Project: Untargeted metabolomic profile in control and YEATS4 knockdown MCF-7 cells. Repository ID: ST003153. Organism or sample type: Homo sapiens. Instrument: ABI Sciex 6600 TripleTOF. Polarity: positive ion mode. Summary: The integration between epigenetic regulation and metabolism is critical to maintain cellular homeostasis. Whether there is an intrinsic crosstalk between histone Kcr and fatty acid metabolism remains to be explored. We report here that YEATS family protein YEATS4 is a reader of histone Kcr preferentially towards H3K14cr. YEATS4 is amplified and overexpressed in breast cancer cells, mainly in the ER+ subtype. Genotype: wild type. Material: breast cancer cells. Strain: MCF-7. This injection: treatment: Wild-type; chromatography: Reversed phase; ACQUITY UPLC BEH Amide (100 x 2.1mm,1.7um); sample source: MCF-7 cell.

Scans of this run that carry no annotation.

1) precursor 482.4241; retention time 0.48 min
133.0995[100]
183.2219[100]
473.3590[100]
89.0657[50]
104.0403[50]
120.9975[50]
142.0759[50]
177.1271[50]
247.7629[50]
283.1685[50]

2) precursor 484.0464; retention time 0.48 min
303.0102[100]
101.0603[13]
111.0496[13]
141.0125[13]
302.0324[13]
82.0692[6]
95.0313[6]
99.1200[6]
124.0777[6]
136.8679[6]

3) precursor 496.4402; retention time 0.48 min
89.0644[100]
133.0866[67]
223.0919[67]
69.0713[33]
80.9729[33]
111.1237[33]
145.1038[33]
152.1138[33]
159.8519[33]
185.2343[33]

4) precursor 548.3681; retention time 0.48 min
451.3819[100]
89.0630[31]
133.0963[31]
177.1103[31]
257.2694[31]
283.1922[31]
521.7814[31]
71.0830[15]
83.0909[15]
87.0847[15]

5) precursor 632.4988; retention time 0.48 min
311.2758[100]
615.4587[100]
99.0808[67]
167.0365[67]
177.1196[67]
203.1892[67]
285.2463[67]
313.2924[67]
333.3084[67]
451.3760[67]

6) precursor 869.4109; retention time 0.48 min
869.4042[100]
751.3309[5]
395.2455[3]
119.0866[3]
791.3544[2]
633.2269[1]
365.2434[1]
459.2236[1]
341.1487[1]
673.2761[1]

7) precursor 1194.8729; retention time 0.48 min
1194.8820[100]
869.4207[31]
751.3194[5]
791.3425[2]
841.4177[2]
1177.8190[2]
119.0897[1]
395.2539[1]
459.2266[1]
673.2761[1]

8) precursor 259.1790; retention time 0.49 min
188.0757[100]
57.0649[67]
128.0643[67]
203.1080[67]
80.9440[33]
96.0307[33]
101.0538[33]
107.0829[33]
111.1134[33]
119.0802[33]

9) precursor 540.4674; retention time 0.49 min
89.0577[100]
117.0754[67]
177.1140[67]
283.0645[67]
345.0221[67]
523.4489[67]
108.1264[33]
119.0590[33]
127.1412[33]
133.0995[33]

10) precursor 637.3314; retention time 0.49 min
637.3323[100]
581.2737[83]
525.1931[16]
393.0915[7]
337.0468[3]
496.4657[3]
563.4778[3]
619.3243[3]
53.0844[2]
79.0321[2]

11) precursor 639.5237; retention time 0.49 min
637.3287[100]
581.2635[98]
639.5161[94]
583.2711[73]
311.2609[58]
135.1160[29]
249.2007[29]
283.2371[29]
355.2806[29]
399.8213[29]

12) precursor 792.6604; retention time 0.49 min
219.1859[100]
792.6556[88]
130.0688[19]
513.3981[19]
569.4617[19]
583.2576[19]
639.3420[19]
651.5743[19]
143.1467[9]
154.8280[9]

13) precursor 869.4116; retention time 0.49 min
869.4083[100]
751.3194[5]
395.2539[3]
119.0881[2]
459.2176[2]
365.2299[2]
791.3741[2]
673.2761[1]
792.6358[1]
219.1797[1]

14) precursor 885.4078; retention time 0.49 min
885.4102[100]
869.4083[6]
767.3169[2]
807.3590[2]
119.0881[1]

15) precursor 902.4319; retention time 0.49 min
885.4060[100]
767.3208[3]
807.3470[2]

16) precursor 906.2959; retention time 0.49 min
885.4102[100]
355.0846[19]
429.1117[8]
889.3999[8]
902.4106[8]
98.0317[3]
111.9831[3]
117.1195[3]
123.0388[3]
129.0051[3]

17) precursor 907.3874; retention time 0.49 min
907.3780[100]
280.9263[5]
355.0820[5]
429.0943[5]
430.1138[5]
504.1199[5]
611.4766[5]
51.0653[2]
101.9353[2]
110.0080[2]

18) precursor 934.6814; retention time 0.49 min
934.6738[100]
749.4561[77]
805.5311[30]
693.3929[24]
907.3780[23]
637.3217[15]
471.2638[11]
527.3112[11]
861.6106[11]
899.6432[11]

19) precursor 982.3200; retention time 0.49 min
934.6780[100]
749.4407[73]
693.3818[41]
805.5152[41]
420.7136[27]
637.3039[27]
787.5202[27]
77.0099[14]
182.0140[14]
244.9945[14]

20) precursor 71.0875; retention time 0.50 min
41.0350[100]
49.2811[50]
56.2726[50]
60.2526[50]
43.0016[43]
47.9193[43]
52.0902[43]
53.1278[43]
53.4099[43]
53.5239[43]

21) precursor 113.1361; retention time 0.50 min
41.0405[100]
42.0350[100]
43.0312[100]
95.0601[67]
96.0451[67]
43.9954[33]
54.0348[33]
69.0082[33]
45.0513[29]
46.9470[29]

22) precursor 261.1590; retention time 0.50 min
141.0759[100]
153.0025[100]
68.8799[50]
85.0314[50]
107.0826[50]
111.0467[50]
129.9438[50]
187.0809[50]
197.0620[50]
202.8608[50]

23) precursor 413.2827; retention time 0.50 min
149.0270[100]
71.0866[11]
57.0722[6]
413.2779[4]
167.0438[3]
301.1538[2]
121.0315[1]

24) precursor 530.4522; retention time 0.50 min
530.4559[100]
292.2144[9]
149.0287[1]
218.1344[1]
429.3971[1]
447.3779[1]
512.4496[1]
71.0878[1]
85.0988[1]
119.0835[1]

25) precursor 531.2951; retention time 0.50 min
119.0897[100]
133.0687[12]
105.0044[7]
292.2120[4]
293.2171[3]
307.1266[2]
513.4363[2]
91.0569[2]
97.1044[2]
123.0155[2]

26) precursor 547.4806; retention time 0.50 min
530.4526[100]

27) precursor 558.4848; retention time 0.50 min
530.4559[100]
558.4882[44]
292.2097[2]
540.4753[1]

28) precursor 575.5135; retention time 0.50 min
558.4882[100]
530.4559[5]

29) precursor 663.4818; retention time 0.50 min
607.4139[100]
558.4882[85]
663.4844[61]
551.3539[48]
495.2827[15]
439.2378[4]
530.4462[4]
575.5414[3]
175.1389[2]
327.0977[2]

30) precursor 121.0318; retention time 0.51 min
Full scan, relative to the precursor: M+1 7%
65.0404[100]
43.0598[15]
81.0462[15]
40.0205[7]
41.0441[7]
58.9129[7]
64.9305[7]
80.0284[7]
91.0555[7]
93.0362[7]

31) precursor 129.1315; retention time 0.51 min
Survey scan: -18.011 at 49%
41.0396[100]
82.0539[100]
55.0561[50]
65.0393[50]
81.0412[50]
86.0986[50]
43.0174[25]
44.0448[25]
50.9690[25]
56.0112[25]

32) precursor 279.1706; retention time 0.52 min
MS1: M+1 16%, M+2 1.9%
149.0287[100]
57.0711[9]
121.0330[1]

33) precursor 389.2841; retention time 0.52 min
149.0287[100]
69.0725[29]
71.0866[8]
167.0401[6]
57.0722[5]
41.0396[4]
111.1192[3]
55.0561[2]
151.0323[2]
81.0728[1]

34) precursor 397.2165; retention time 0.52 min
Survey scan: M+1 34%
119.0881[100]
149.0287[32]
295.2081[16]
135.0865[14]
69.0760[7]
107.0884[7]
133.0735[7]
85.0300[5]
95.0875[5]
105.0721[5]

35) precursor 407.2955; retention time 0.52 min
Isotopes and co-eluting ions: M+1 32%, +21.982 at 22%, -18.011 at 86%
149.0287[100]
69.0713[16]
71.0866[8]
111.1192[6]
57.0701[5]
167.0383[4]
129.1312[2]
113.1356[1]

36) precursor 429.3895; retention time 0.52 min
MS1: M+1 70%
149.0269[100]
165.0950[59]
69.0725[17]
429.3852[17]
71.0866[17]
57.0711[16]
317.1447[16]
412.2384[14]
119.0881[12]
111.1192[9]

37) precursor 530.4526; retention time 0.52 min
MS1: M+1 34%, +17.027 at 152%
530.4556[100]
412.2241[9]
429.2745[8]
165.0950[7]
292.2095[6]
429.3968[4]
119.0866[3]
125.0847[3]
191.1140[3]
218.1385[3]

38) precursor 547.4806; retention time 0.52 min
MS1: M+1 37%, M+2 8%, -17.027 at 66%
530.4523[100]
547.4796[2]
512.4462[1]
521.7971[1]

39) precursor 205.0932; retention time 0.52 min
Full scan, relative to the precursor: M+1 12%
87.0481[100]
91.0570[50]
190.0802[50]
41.9977[25]
43.0239[25]
60.0380[25]
67.0564[25]
69.0212[25]
81.0578[25]
84.0146[25]

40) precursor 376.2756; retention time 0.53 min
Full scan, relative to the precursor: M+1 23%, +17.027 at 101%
376.2763[100]
302.1990[24]
293.1983[13]
292.2149[10]
209.1361[6]
57.0712[5]
358.2648[3]
275.1877[2]
218.1389[1]

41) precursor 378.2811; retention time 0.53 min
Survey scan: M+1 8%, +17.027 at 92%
376.2736[100]
378.2799[45]
302.2014[11]
293.1983[6]
292.2125[5]
304.2032[3]
295.2039[2]
358.2675[2]
57.0712[2]
209.1361[2]

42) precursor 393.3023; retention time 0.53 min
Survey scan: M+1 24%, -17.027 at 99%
376.2736[100]
302.1990[19]
293.1983[14]
292.2149[8]
377.2720[5]
209.1361[5]
358.2622[4]
57.0723[3]
375.1213[2]
275.1877[2]

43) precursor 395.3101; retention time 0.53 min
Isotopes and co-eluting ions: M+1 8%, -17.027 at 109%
378.2827[100]
376.2763[81]
302.1990[3]
377.2747[2]
293.1983[2]
292.2149[1]

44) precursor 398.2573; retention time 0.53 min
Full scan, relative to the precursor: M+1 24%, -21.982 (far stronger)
398.2582[100]
378.2827[26]
377.2829[1]

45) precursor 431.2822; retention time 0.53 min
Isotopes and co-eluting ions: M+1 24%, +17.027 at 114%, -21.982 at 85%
398.2610[100]
289.1909[31]
307.1960[16]
391.2581[11]
57.0702[10]
306.1919[9]
222.1298[3]
373.2537[3]
165.0971[1]
233.1229[1]

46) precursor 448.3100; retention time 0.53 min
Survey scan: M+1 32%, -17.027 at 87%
391.2608[100]
289.1886[51]
431.2811[23]
307.2010[19]
376.2708[13]
57.0712[10]
306.1968[9]
373.2591[3]
330.1911[2]
347.2320[2]

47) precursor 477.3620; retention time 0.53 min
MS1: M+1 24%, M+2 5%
60.0446[100]
102.0930[68]
376.2681[32]
391.2608[29]
431.2899[10]
289.1886[8]
101.0760[4]
307.1985[4]
43.0184[3]
306.1919[3]

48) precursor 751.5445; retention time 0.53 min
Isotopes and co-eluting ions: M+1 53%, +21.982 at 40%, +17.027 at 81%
376.2763[100]

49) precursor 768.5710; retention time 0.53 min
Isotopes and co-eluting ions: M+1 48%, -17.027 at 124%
376.2763[100]
393.3039[35]

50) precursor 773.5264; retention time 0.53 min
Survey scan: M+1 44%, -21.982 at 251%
398.2582[100]
376.2736[25]
393.3011[9]

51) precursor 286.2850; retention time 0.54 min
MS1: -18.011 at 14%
86.0636[100]
268.2772[60]
57.0723[29]
71.0879[28]
100.0781[25]
286.2874[23]
104.0735[12]
85.1041[9]
58.0661[5]
43.0553[5]

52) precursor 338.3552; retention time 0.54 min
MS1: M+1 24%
69.0714[100]
83.0872[91]
97.1045[68]
95.0876[63]
57.0702[57]
71.0867[53]
81.0704[52]
121.1043[41]
114.0946[35]
55.0562[35]

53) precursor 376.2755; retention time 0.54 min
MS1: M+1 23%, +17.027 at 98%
302.1990[100]
293.1983[59]
292.2125[46]
209.1361[27]
57.0712[25]
358.2648[11]
275.1853[10]
218.1389[5]
219.1218[2]
210.1189[2]

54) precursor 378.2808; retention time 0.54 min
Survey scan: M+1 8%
376.2790[100]
378.2827[49]
302.1990[16]
293.1983[13]
292.2125[8]
209.1340[4]
358.2648[3]
57.0712[3]
304.2081[3]
275.1877[2]

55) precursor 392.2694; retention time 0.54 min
378.2854[100]
308.2068[40]
57.0702[29]
374.2589[15]
207.1167[9]
376.2736[8]
149.0289[8]
224.1494[7]
304.2057[7]
295.2014[7]

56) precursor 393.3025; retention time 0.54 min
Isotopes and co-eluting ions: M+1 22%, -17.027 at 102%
376.2763[100]
302.1990[29]
293.1983[22]
292.2149[10]
358.2648[8]
209.1361[6]
377.2693[5]
57.0723[4]
375.1240[3]
275.1853[2]

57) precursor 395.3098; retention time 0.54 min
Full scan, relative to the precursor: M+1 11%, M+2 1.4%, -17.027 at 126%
378.2827[100]
376.2736[46]
302.1990[3]
293.1959[2]
377.2747[2]
292.2149[1]

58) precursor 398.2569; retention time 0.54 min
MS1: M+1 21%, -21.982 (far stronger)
398.2582[100]
378.2827[29]
377.2774[1]

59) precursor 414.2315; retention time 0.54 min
398.2582[100]
414.2333[85]
89.0605[4]
165.0935[4]
133.0900[4]
121.0672[3]
271.1577[2]
45.0325[1]
71.0891[1]

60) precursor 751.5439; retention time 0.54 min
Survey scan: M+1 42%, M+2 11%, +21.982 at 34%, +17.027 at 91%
376.2736[100]

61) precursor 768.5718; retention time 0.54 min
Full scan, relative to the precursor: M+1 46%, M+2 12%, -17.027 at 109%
376.2763[100]
393.3039[34]

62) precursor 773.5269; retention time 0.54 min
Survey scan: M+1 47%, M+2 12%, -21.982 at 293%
398.2582[100]
376.2763[28]
393.3039[8]

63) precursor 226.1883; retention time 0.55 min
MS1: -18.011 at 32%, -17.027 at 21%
81.0704[100]
79.0597[84]
67.0575[83]
95.0890[65]
131.0904[63]
107.0871[63]
93.0729[44]
105.0752[38]
97.0685[29]
69.0726[29]

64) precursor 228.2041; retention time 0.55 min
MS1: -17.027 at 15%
95.0890[100]
67.0540[75]
55.0551[70]
81.0742[68]
109.1035[28]
69.0726[25]
83.0872[15]
93.0702[15]
79.0559[12]
97.1045[9]

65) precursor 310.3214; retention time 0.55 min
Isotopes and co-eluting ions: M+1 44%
83.0872[100]
69.0702[91]
57.0701[60]
97.1003[59]
71.0879[58]
135.1211[51]
100.0767[47]
114.0960[44]
93.0702[35]
95.0890[34]

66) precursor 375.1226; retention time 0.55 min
291.2019[100]
57.0712[57]
318.1924[11]
207.1470[11]
234.1325[9]
259.1577[9]
190.1132[7]
206.1329[7]
69.0679[4]
125.1352[4]

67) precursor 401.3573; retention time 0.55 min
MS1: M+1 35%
401.3577[100]
383.3480[25]
81.0729[14]
95.0904[12]
365.3326[11]
175.1187[9]
177.1367[6]
97.0671[5]
253.2059[5]
159.1209[5]

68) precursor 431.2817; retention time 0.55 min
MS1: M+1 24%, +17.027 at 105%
289.1909[100]
306.1919[33]
307.1985[33]
391.2608[30]
401.3577[26]
57.0701[13]
222.1319[11]
383.3508[6]
175.1224[5]
373.2428[5]

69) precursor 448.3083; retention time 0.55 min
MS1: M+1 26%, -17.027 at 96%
391.2664[100]
289.1909[45]
431.2840[24]
307.2009[13]
306.1894[9]
376.2681[5]
57.0723[4]
373.2509[4]
330.1911[4]
390.2551[2]

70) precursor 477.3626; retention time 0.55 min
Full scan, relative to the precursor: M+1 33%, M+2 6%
60.0456[100]
102.0944[65]
376.2762[22]
391.2608[7]
289.1885[4]
307.2009[2]
431.2781[2]
43.0193[2]
377.2774[2]

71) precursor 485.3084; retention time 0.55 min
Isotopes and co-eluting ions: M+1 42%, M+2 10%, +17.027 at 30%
133.1046[100]
91.0557[8]
147.0863[3]
149.1010[2]
105.0708[2]
171.1099[2]
111.0824[1]
85.0665[1]
189.1223[1]
376.2708[1]

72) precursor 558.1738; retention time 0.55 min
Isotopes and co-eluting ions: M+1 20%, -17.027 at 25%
391.0523[100]
541.1429[56]
89.0632[45]
435.0806[35]
133.0884[32]
479.1071[15]
453.0891[14]
171.1062[14]
45.0343[12]
149.1027[7]

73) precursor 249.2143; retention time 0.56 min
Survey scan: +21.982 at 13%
59.0512[100]
57.0723[17]
41.0405[6]
55.0551[6]
121.1074[6]
133.1078[6]
56.8993[3]
69.0667[3]
91.0490[3]
109.1050[3]

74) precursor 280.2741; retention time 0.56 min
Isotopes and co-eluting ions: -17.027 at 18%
149.0289[100]
150.0308[82]
81.0717[67]
95.0863[63]
67.0552[58]
69.0726[50]
97.1045[39]
83.0859[37]
55.0541[23]
109.1035[23]

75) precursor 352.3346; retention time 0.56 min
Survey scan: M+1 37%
81.0704[100]
95.0876[81]
109.1020[57]
67.0552[52]
83.0872[39]
135.1211[37]
57.0712[20]
69.0714[20]
97.1045[20]
107.0857[20]

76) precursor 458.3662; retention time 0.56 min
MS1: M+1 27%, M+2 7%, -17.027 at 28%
133.0900[100]
89.0618[95]
315.1962[83]
121.0703[69]
165.0971[65]
119.0898[54]
71.0867[40]
45.0343[36]
291.2451[33]
247.2172[29]

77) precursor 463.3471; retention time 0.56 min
88.0778[100]
376.2762[44]
60.0445[26]
315.1912[22]
133.0916[19]
291.2451[10]
209.1259[9]
89.0632[9]
165.0971[7]
247.2194[7]

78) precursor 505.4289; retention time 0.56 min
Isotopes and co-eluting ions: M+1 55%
130.1604[100]
376.2817[19]
88.0765[13]
387.2100[10]
85.1041[6]
87.0809[6]
101.0604[6]
150.1031[6]
360.2200[6]
463.3172[6]

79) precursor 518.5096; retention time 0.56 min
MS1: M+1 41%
262.2619[100]
250.2670[23]
130.1620[17]
280.2723[17]
381.3200[17]
105.0694[12]
142.1281[12]
159.0678[12]
263.2438[12]
376.2735[12]

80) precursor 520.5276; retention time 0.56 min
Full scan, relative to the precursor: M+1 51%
264.2777[100]
282.2828[36]
262.2551[27]
147.0676[18]
252.2809[18]
263.2552[18]
280.2793[18]
376.2708[18]
518.3369[18]
69.0714[9]

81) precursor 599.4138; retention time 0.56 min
599.4160[100]
298.2129[8]
302.2039[8]
385.2876[8]
81.0691[5]
117.0923[5]
202.1152[5]
224.0673[5]
264.2777[5]
416.2494[5]

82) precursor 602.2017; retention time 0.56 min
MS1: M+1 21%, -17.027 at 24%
585.1743[100]
391.0468[81]
89.0618[47]
435.0748[38]
133.0900[38]
479.1101[19]
177.1161[12]
45.0353[10]
541.1494[5]
599.4194[5]

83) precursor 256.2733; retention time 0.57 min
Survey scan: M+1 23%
256.2722[100]
95.0877[60]
81.0717[39]
88.0792[39]
57.0734[24]
67.0552[24]
69.0738[24]
102.0930[24]
43.0544[16]
55.0562[16]

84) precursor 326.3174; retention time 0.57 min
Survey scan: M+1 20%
62.0617[100]
44.0495[28]
69.0703[14]
81.0704[8]
83.0885[8]
308.3130[7]
55.0551[7]
95.0890[5]
67.0564[4]
93.0730[4]

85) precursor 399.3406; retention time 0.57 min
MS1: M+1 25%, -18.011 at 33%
105.0738[100]
381.3339[6]
287.2108[4]
81.0742[3]
185.1352[3]
95.0863[2]
103.0595[2]
121.0734[2]
135.1179[2]
71.0891[2]

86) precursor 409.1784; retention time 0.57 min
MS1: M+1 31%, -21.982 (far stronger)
308.2069[100]
374.2618[75]
391.3471[38]
392.2596[38]
399.2715[38]
289.1194[29]
292.2126[29]
381.3366[29]
57.0702[19]
81.0717[19]

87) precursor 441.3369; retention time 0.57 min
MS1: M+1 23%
119.0899[100]
423.3821[8]
415.3326[5]
107.0886[3]
163.1599[3]
191.1883[3]
89.0605[3]
91.0570[3]
109.1065[3]
121.1044[3]

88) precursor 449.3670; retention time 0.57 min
74.0992[100]
376.2737[69]
392.2679[27]
109.1035[17]
126.0251[17]
431.4009[17]
165.0936[12]
191.1105[12]
290.1861[12]
432.3033[12]

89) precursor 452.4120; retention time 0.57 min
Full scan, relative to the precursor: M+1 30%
89.0605[100]
133.0868[54]
239.1568[30]
71.0843[18]
435.3828[18]
57.0691[12]
97.1031[12]
177.1181[12]
285.2872[12]
376.2709[12]

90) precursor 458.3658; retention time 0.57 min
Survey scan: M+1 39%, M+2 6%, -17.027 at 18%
89.0619[100]
315.1938[85]
133.0884[80]
165.0972[68]
121.0688[61]
71.0867[38]
291.2452[37]
45.0344[36]
85.1028[32]
209.1240[31]

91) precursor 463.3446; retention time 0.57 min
88.0792[100]
376.2737[48]
60.0468[17]
89.0605[12]
133.0900[10]
165.0972[7]
247.2173[7]
291.2476[7]
315.1988[7]
71.0914[5]

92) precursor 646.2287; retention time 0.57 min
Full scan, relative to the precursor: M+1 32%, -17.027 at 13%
629.2099[100]
89.0645[54]
133.0900[48]
391.0497[44]
435.0837[41]
479.1042[18]
376.2709[14]
177.1181[9]
45.0334[7]
523.1348[7]

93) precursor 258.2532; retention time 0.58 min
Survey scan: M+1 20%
230.2586[100]
71.0891[82]
62.0606[64]
57.0723[59]
72.0485[49]
95.0904[37]
240.2469[37]
43.0571[29]
44.0533[29]
83.0885[29]

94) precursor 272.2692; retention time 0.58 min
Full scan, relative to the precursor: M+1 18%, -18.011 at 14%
254.2581[100]
100.0795[29]
86.0610[19]
272.2720[15]
57.0712[9]
118.0905[6]
71.0879[4]
212.2470[4]
70.0678[3]
58.0682[3]

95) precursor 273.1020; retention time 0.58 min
255.2608[100]
273.1052[63]
254.2559[60]
100.0781[26]
86.0623[25]
70.0666[7]
71.0879[6]
101.0788[6]
57.0723[5]
87.0678[5]

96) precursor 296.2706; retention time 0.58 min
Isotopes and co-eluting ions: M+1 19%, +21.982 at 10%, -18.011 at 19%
255.2586[100]
121.1059[52]
273.1005[52]
81.0742[42]
123.1217[42]
133.0690[42]
59.0512[31]
67.0587[31]
71.0523[31]
79.0572[31]

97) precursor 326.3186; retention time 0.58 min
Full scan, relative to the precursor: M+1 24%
62.0617[100]
44.0495[56]
69.0714[25]
95.0890[16]
83.0898[13]
309.2860[10]
81.0704[8]
93.0703[8]
97.1087[8]
107.0886[8]

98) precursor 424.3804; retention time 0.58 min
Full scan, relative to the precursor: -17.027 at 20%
261.0322[100]
89.0619[93]
133.0900[48]
355.0800[29]
57.0734[14]
45.0344[12]
197.0742[12]
273.1005[12]
71.0879[9]
85.1015[9]

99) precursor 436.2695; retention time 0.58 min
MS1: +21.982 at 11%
119.0899[100]
376.2737[82]
126.0251[44]
135.0836[44]
436.2659[13]
311.2441[13]
293.2393[9]
283.2518[6]
147.0693[5]
81.0742[5]

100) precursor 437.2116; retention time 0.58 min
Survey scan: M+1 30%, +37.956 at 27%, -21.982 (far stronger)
437.2145[100]
377.2776[9]
376.2737[5]
126.0267[5]
303.1306[2]
312.2565[2]
187.1581[1]
294.2509[1]
69.0738[1]
135.1228[1]

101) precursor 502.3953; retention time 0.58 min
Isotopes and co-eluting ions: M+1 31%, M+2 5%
133.0900[100]
89.0632[100]
359.2206[86]
291.2476[58]
165.0954[46]
121.0673[43]
177.1181[42]
71.0855[31]
85.1028[26]
209.1260[24]

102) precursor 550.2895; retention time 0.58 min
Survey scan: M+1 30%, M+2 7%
136.0654[100]
119.0884[8]
133.0917[5]
359.2179[3]
291.2452[3]
485.3629[2]
165.0990[2]
89.0605[2]
415.2380[1]
135.0852[1]

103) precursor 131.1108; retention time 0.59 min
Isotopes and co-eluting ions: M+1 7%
41.0377[100]
43.0202[50]
45.0380[50]
77.0407[50]
78.0456[50]
91.0528[50]
42.0012[43]
46.9893[43]
48.9476[43]
54.0420[43]

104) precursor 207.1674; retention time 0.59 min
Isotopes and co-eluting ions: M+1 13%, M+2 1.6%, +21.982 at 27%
73.0671[100]
45.0342[40]
41.0404[21]
59.0521[14]
43.0552[4]
57.0350[3]

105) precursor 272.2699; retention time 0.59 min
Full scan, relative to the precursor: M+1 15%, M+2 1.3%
254.2575[100]
100.0779[36]
86.0621[19]
272.2713[16]
57.0711[8]
212.2444[7]
118.0887[7]
73.0671[7]
71.0865[6]
58.0659[3]

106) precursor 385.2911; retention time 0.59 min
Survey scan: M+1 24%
91.0568[100]
67.0562[82]
79.0558[80]
93.0727[76]
81.0715[54]
105.0721[50]
119.0881[41]
95.0888[39]
107.0883[32]
131.0901[32]

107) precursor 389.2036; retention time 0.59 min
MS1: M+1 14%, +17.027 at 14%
105.0721[100]
106.0756[48]
79.0570[22]
93.0727[17]
91.0568[15]
107.0796[13]
131.0901[8]
67.0551[8]
119.0881[7]
385.2896[7]

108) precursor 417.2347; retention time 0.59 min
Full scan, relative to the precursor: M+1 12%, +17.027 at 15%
105.0721[100]
121.0685[51]
119.0865[33]
120.0916[20]
69.0339[9]
129.0577[8]
147.0673[7]
93.0714[4]
267.1315[2]
111.0466[2]

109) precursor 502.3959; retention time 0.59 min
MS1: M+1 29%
133.0881[100]
89.0616[92]
359.2223[91]
119.0865[79]
291.2421[55]
165.0950[51]
71.0889[47]
135.0816[36]
121.0700[35]
177.1158[32]

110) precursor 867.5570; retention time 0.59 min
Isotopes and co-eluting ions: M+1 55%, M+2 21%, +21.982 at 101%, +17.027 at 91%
385.2896[100]
867.5565[19]
311.2508[3]
695.5369[2]
293.2338[2]

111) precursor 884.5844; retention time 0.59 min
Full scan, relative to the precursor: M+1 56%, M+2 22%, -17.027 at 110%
385.2896[100]
867.5523[2]

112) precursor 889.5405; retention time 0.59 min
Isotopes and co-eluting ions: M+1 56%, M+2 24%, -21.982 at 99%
889.5377[100]
505.2530[36]
385.2923[26]
407.2742[1]

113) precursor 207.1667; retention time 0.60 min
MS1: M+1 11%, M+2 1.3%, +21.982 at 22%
73.0671[100]
45.0342[42]
59.0500[30]
41.0395[27]
120.0870[16]
57.0350[4]
103.0578[4]
43.0543[3]
93.0741[1]

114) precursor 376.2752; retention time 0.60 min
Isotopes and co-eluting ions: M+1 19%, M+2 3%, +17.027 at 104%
376.2727[100]
302.1959[11]
292.2167[10]
293.1953[8]
209.1356[4]
275.1801[3]
57.0711[3]
358.2667[2]
73.0659[2]
218.1384[1]

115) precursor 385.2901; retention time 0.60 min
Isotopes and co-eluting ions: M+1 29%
91.0568[100]
67.0562[97]
79.0558[94]
93.0727[87]
81.0728[58]
105.0735[49]
95.0874[45]
119.0881[41]
131.0901[38]
107.0883[32]

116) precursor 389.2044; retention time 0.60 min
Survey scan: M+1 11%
105.0721[100]
106.0756[46]
93.0727[33]
67.0551[30]
81.0715[29]
79.0570[27]
91.0582[24]
95.0874[21]
131.0917[15]
119.0881[14]

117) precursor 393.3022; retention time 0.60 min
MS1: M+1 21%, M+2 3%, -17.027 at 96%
376.2755[100]
302.1983[2]
293.1953[1]

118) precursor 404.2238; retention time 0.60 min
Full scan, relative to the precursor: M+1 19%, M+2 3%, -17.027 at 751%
105.0735[100]
121.0685[52]
69.0351[10]
129.0577[6]
376.2755[6]
93.0727[5]
147.0690[4]
111.0451[3]
85.0313[3]
83.0511[2]
